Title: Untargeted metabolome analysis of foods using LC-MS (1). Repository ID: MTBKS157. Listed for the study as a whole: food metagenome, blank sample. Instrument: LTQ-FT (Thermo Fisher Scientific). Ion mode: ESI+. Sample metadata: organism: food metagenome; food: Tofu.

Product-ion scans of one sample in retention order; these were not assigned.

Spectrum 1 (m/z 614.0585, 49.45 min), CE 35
+++ (>50%)	573.0397
++ (10-50%)	572.0110, 589.8171
+ (<10%)	590.7647

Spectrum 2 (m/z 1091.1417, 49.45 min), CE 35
+++ (>50%)	573.0350, 843.0167, 1005.1420
++ (10-50%)	487.0740, 595.0369, 799.0724, 961.3219, 1046.9407, 1073.0071
+ (<10%)	385.0525, 409.3625, 427.2020, 457.1492, 528.6400, 594.3192, 636.1582, 637.0233, 757.0305, 885.2041, 1003.6630, 1073.7565

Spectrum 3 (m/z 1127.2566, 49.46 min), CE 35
+++ (>50%)	1066.2953
++ (10-50%)	500.0734, 626.4507, 667.4757, 934.7603, 995.6326, 998.2869, 1093.5441, 1109.3040

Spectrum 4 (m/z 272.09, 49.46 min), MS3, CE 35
+++ (>50%)	216.0535, 244.2359
++ (10-50%)	149.1711, 150.0411, 153.0606, 154.0054, 215.0397, 217.1309, 226.0407, 245.2202, 254.1167
+ (<10%)	145.0549, 146.8297, 155.0275, 159.0715, 198.0876, 227.2783, 230.0839, 255.1712

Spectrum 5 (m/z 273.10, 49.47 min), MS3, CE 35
+++ (>50%)	217.1789, 245.2275
++ (10-50%)	151.0920, 152.9621, 154.0659, 155.0621, 215.0645, 216.2210, 218.2183, 227.0491, 246.2643, 255.1184, 256.1462
+ (<10%)	134.0695, 134.7864, 145.0336, 148.9990, 150.3544, 152.2477, 187.1944, 188.0378, 204.4730, 228.2976

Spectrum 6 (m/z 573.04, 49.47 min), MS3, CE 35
+++ (>50%)	487.1523
++ (10-50%)	385.1426, 451.0734, 469.1230, 486.4387, 529.1160, 555.1005
+ (<10%)	383.9639, 409.1300, 426.9017, 428.9949, 433.1156, 504.4495, 528.0211

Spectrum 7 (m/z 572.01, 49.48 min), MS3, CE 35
+++ (>50%)	408.3524
++ (10-50%)	282.5070, 396.4796, 486.2610, 527.9445, 546.0734

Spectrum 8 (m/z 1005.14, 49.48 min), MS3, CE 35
+++ (>50%)	573.0852, 842.9441
++ (10-50%)	343.0825, 408.9288, 421.1627, 487.1448, 594.5437, 595.2462, 756.2569, 757.1941, 799.1964, 825.0076, 885.0980, 919.2268, 961.1001, 987.1190
+ (<10%)	325.1331, 439.0652, 493.1595, 529.1593, 589.3409, 591.1718

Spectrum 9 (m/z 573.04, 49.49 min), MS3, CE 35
+++ (>50%)	487.1404
++ (10-50%)	433.1995, 451.1001, 468.9518
+ (<10%)	342.9737, 384.6543, 385.3209, 415.0178, 493.1691, 504.9997, 528.0971, 529.0797

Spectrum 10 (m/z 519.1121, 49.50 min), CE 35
+++ (>50%)	271.0603
++ (10-50%)	433.0529

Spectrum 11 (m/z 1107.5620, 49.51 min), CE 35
+++ (>50%)	314.8771, 573.1357, 745.3100, 1063.8413, 1088.6552
++ (10-50%)	378.7727, 408.9685, 588.5996, 842.0981, 859.0479

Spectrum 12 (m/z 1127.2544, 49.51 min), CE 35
+++ (>50%)	952.9652, 955.6609, 962.7118, 1064.3030, 1109.6953
++ (10-50%)	409.4038, 660.6474, 719.3016, 894.4136, 965.8856, 1042.6567

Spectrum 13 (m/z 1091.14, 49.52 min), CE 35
+++ (>50%)	573.0216, 843.1104, 1005.0981
++ (10-50%)	487.1999, 798.1361, 799.1315, 842.3937, 961.2090, 1003.0698, 1004.0593, 1046.0853, 1047.1635, 1072.2305, 1073.1448
+ (<10%)	325.1468, 468.8881, 529.2388, 594.1981, 595.2130, 636.2529, 637.0593, 756.1343, 757.1245, 841.3546, 884.1532, 885.1703, 987.1177, 1029.0907

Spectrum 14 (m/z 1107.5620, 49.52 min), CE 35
+++ (>50%)	998.6208
++ (10-50%)	418.2374, 604.8978, 673.5251, 722.8328, 748.1970, 1020.4797, 1049.1558
+ (<10%)	906.9181

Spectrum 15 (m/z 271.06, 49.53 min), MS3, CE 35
+++ (>50%)	215.1077
++ (10-50%)	149.0114, 152.8791, 225.0542, 243.1479, 253.1224
+ (<10%)	145.0616, 159.0148, 187.0580, 196.9814, 228.9901

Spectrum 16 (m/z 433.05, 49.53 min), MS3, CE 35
+++ (>50%)	271.0616

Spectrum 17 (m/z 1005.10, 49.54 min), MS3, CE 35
+++ (>50%)	573.1730, 757.1824, 842.9604
++ (10-50%)	325.1079, 343.0828, 385.2710, 487.1916, 595.0546, 735.2970, 799.1031, 919.2615, 961.0527
+ (<10%)	367.2055, 397.1205, 409.0250, 411.2153, 421.1778, 536.2518, 590.7858, 637.4929, 756.5050, 825.1478, 899.1787, 901.4191

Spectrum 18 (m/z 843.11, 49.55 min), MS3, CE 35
+++ (>50%)	572.9401
++ (10-50%)	385.1545, 486.7525, 594.2720, 595.2477, 637.0239, 757.1750, 825.1009
+ (<10%)	303.2094, 325.0347, 421.1487, 433.0173, 463.0450, 468.9394, 487.5020, 493.4673, 590.5272, 798.6083

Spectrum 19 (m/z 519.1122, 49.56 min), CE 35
+++ (>50%)	271.0906
+ (<10%)	433.0016

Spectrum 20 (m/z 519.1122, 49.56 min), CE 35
+++ (>50%)	271.1096
++ (10-50%)	433.0490
+ (<10%)	272.1108

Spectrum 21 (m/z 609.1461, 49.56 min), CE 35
+++ (>50%)	567.9691, 591.2850
++ (10-50%)	177.0862, 180.9149, 195.8211, 264.8958, 361.3642, 414.1335, 432.2375, 433.3898, 445.7904, 447.0543, 500.0892, 519.5479, 520.2991, 534.9932, 565.7241, 573.3561, 576.4487, 585.9680, 590.1939, 592.1879
+ (<10%)	325.0456, 348.8386, 401.4181, 454.8311, 581.1117, 601.3528

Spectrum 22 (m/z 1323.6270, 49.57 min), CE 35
+++ (>50%)	1091.1155, 1191.2727
++ (10-50%)	987.5662, 992.5219, 1203.1072, 1300.2017, 1308.6747
+ (<10%)	723.5931, 815.1688, 878.2272, 978.8450, 979.4633

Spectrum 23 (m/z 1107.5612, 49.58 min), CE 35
+++ (>50%)	813.8252, 1092.9529
++ (10-50%)	589.3926, 797.1205, 839.4044, 881.6863, 1019.0491

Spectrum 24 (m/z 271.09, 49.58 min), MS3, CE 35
+++ (>50%)	215.0649
++ (10-50%)	145.0235, 148.9302, 153.0164, 159.0753, 225.0808, 243.1943, 253.1060
+ (<10%)	186.9873, 196.9921, 229.1503

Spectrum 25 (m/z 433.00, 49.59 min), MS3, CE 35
+++ (>50%)	271.1631

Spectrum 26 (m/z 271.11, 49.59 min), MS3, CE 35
+++ (>50%)	215.0327
++ (10-50%)	148.9628, 153.0102, 243.0484, 253.0966
+ (<10%)	144.9338, 159.1160, 186.9807, 225.1308, 229.0147

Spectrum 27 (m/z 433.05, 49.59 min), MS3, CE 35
+++ (>50%)	271.0749

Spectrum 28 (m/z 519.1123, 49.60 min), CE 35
+++ (>50%)	271.0713
+ (<10%)	433.0273

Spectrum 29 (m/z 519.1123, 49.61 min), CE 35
+++ (>50%)	271.0822
++ (10-50%)	272.0796, 433.0252

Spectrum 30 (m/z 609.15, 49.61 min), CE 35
+++ (>50%)	568.1545, 590.9377
++ (10-50%)	176.8760, 178.1249, 181.0520, 273.1187, 288.9985, 311.3687, 323.0981, 356.1232, 411.3369, 412.1893, 507.5621, 522.7090, 535.2037, 541.8321, 566.2303, 567.5075, 573.2302, 582.8271, 590.2482, 596.8189
+ (<10%)	300.1284, 315.3748, 345.0991, 414.9659, 563.0765, 580.6636
